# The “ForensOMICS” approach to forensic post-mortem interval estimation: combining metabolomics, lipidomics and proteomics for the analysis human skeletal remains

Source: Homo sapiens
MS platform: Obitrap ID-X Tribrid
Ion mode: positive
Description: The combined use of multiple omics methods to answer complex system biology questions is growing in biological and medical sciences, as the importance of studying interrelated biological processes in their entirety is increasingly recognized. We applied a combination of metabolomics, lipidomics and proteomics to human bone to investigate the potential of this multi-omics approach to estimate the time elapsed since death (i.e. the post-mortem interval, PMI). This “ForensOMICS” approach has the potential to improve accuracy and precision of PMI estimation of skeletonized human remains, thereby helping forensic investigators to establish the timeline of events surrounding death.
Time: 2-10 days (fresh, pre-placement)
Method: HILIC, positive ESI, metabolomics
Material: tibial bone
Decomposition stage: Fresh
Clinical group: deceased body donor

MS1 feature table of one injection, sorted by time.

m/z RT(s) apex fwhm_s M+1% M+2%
110.305 114 1.9e5 6 - -
115.198 114 1.5e5 6 - -
102.298 114 1.2e5 5 - -
112.081 114 9.8e4 5 - -
749.537 114 2.2e5 5 - -
834.609 115 2.7e5 3 - -
936.565 116 4.0e5 8 - -
337.236 116 3.9e5 7 - -
631.448 116 3.7e5 2 - -
499.370 116 3.7e5 4 - -
499.313 116 3.7e5 5 - -
476.305 116 3.4e5 2 - -
477.859 116 3.1e5 4 - -
207.158 116 2.8e5 5 - -
980.591 116 2.3e5 7 - -
129.871 116 2.1e5 2 - -
313.236 116 2.1e5 7 - -
477.357 116 2.0e5 7 - -
344.242 116 2.0e5 11 - -
124.980 116 1.9e5 2 - -
333.205 116 1.8e5 12 - -
142.857 116 1.8e5 2 - -
120.088 116 1.6e5 4 - -
124.982 116 1.6e5 2 - -
509.697 116 2.2e5 3 130 -
519.710 116 2.0e5 3 - -
153.862 116 2.0e5 3 - -
617.382 116 1.9e5 3 - -
134.763 117 1.0e5 4 - -
565.351 118 4.4e5 4 - -
578.745 118 3.3e5 4 - -
499.872 118 2.2e5 4 - -
902.626 118 1.9e5 3 - -
126.757 118 1.0e5 3 - -
629.455 118 3.1e5 5 - -
432.279 118 1.5e5 8 - -
788.476 119 4.1e5 4 - -
843.580 119 4.1e5 5 105 -
902.124 119 4.1e5 5 - -
587.365 119 3.4e5 4 - -
